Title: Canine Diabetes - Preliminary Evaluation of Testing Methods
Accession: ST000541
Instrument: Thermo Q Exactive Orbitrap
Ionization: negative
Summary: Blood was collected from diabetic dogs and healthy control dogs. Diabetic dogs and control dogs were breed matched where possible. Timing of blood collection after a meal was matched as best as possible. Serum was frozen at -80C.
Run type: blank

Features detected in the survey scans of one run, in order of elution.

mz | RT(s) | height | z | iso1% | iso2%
334.9395 | 34 | 3.8e4 | - | - | -
146.9466 | 34 | 2.9e4 | - | - | -
346.8893 | 34 | 2.7e4 | - | - | -
342.9133 | 34 | 2.1e4 | - | - | -
452.8965 | 34 | 2.1e4 | - | - | -
161.0454 | 34 | 2.1e4 | - | - | -
217.9886 | 34 | 2.1e4 | - | - | -
280.9408 | 34 | 6.1e4 | - | - | -
177.8448 | 34 | 3.3e4 | - | - | -
272.9444 | 34 | 2.7e4 | - | - | -
106.9928 | 34 | 2.6e4 | - | - | -
196.9852 | 34 | 2.5e4 | - | - | -
458.8328 | 34 | 2.4e4 | - | - | -
312.8952 | 34 | 2.1e4 | - | - | -
226.9972 | 34 | 1.9e4 | - | - | -
426.8957 | 34 | 2.7e4 | - | - | -
252.9461 | 34 | 2.4e4 | - | - | -
316.8549 | 35 | 3.9e4 | - | - | -
176.8256 | 35 | 3.5e4 | - | - | -
156.9627 | 35 | 1.1e5 | 1 | 14 | 16
290.9477 | 35 | 9.6e4 | 1 | 16 | -
216.9298 | 35 | 8.7e4 | - | - | -
228.9406 | 35 | 4.2e4 | - | - | -
198.9225 | 35 | 3.5e4 | - | - | -
302.8972 | 35 | 3.0e4 | - | - | -
181.9767 | 35 | 2.7e4 | - | - | -
156.9295 | 35 | 2.5e4 | - | - | -
226.9273 | 35 | 2.3e4 | - | - | -
180.8619 | 35 | 2.3e4 | - | - | -
272.8987 | 35 | 2.2e4 | - | - | -
368.9020 | 35 | 2.0e4 | - | - | -
406.8495 | 35 | 2.0e4 | - | - | -
362.8597 | 35 | 2.0e4 | - | - | -
230.9555 | 35 | 7.4e4 | - | - | -
240.8966 | 35 | 5.8e4 | - | - | -
166.9243 | 35 | 5.5e4 | - | - | -
450.8409 | 35 | 5.5e4 | - | - | -
196.9067 | 35 | 4.2e4 | - | - | -
154.9330 | 35 | 4.1e4 | - | - | -
200.9533 | 35 | 4.0e4 | - | - | -
324.8998 | 35 | 3.3e4 | - | - | -
360.8444 | 35 | 3.0e4 | - | - | -
148.9495 | 35 | 2.8e4 | - | - | -
130.9835 | 35 | 2.6e4 | - | - | -
270.9149 | 35 | 2.5e4 | - | - | -
198.9038 | 35 | 2.4e4 | - | - | -
266.9446 | 35 | 1.9e4 | - | - | -
222.9355 | 36 | 6.3e4 | - | - | -
304.9134 | 36 | 6.3e4 | - | - | -
138.8601 | 36 | 4.0e4 | - | - | -
208.9168 | 36 | 3.9e4 | - | - | -
112.0039 | 36 | 3.1e4 | - | - | -
242.8933 | 36 | 3.0e4 | - | - | -
330.8928 | 36 | 2.4e4 | - | - | -
179.9362 | 36 | 2.3e4 | - | - | -
124.9835 | 36 | 2.1e4 | - | - | -
230.7661 | 36 | 4.3e4 | - | - | -
252.9039 | 36 | 3.1e4 | - | - | -
240.8840 | 36 | 2.5e4 | - | - | -
128.0353 | 36 | 2.2e4 | - | - | -
78.9584 | 36 | 2.0e4 | - | - | -
232.7637 | 36 | 7.5e4 | - | - | -
234.7613 | 36 | 5.2e4 | - | - | -
257.8189 | 36 | 2.4e4 | - | - | -
236.7589 | 36 | 2.0e4 | - | - | -
223.7981 | 36 | 4.2e4 | - | - | -
225.7958 | 36 | 2.3e4 | - | - | -
186.8862 | 36 | 1.9e4 | - | - | -
255.8218 | 37 | 2.0e4 | - | - | -
102.0194 | 37 | 2.2e4 | - | - | -
418.9028 | 38 | 7.3e4 | - | - | -
290.8609 | 38 | 4.6e4 | - | - | -
299.8820 | 38 | 3.9e4 | - | - | -
388.8735 | 38 | 3.0e4 | - | - | -
402.8317 | 38 | 2.2e4 | - | - | -
284.9176 | 38 | 3.3e4 | - | - | -
472.8316 | 38 | 2.5e4 | - | - | -
372.8732 | 38 | 2.0e4 | - | - | -
366.8607 | 38 | 1.1e5 | 1 | 19 | -
322.8721 | 38 | 8.7e4 | - | - | -
386.8592 | 38 | 2.8e4 | - | - | -
320.9238 | 38 | 2.8e4 | - | - | -
328.9062 | 38 | 2.4e4 | - | - | -
352.9050 | 38 | 2.1e4 | - | - | -
123.9020 | 38 | 1.0e5 | - | - | -
125.8998 | 38 | 5.9e4 | - | - | -
390.8588 | 38 | 5.4e4 | - | - | -
221.8004 | 38 | 3.4e4 | - | - | -
440.8830 | 38 | 3.0e4 | - | - | -
225.9662 | 38 | 2.6e4 | - | - | -
225.7957 | 38 | 2.6e4 | - | - | -
166.9077 | 38 | 2.5e4 | - | - | -
186.0020 | 38 | 2.4e4 | - | - | -
374.8865 | 38 | 2.2e4 | - | - | -
276.9339 | 38 | 1.9e4 | - | - | -
454.8453 | 38 | 1.9e4 | - | - | -
310.9310 | 38 | 1.1e5 | - | - | -
460.8618 | 38 | 7.8e4 | - | - | -
148.9436 | 38 | 6.6e4 | - | - | -
378.8881 | 38 | 4.4e4 | - | - | -
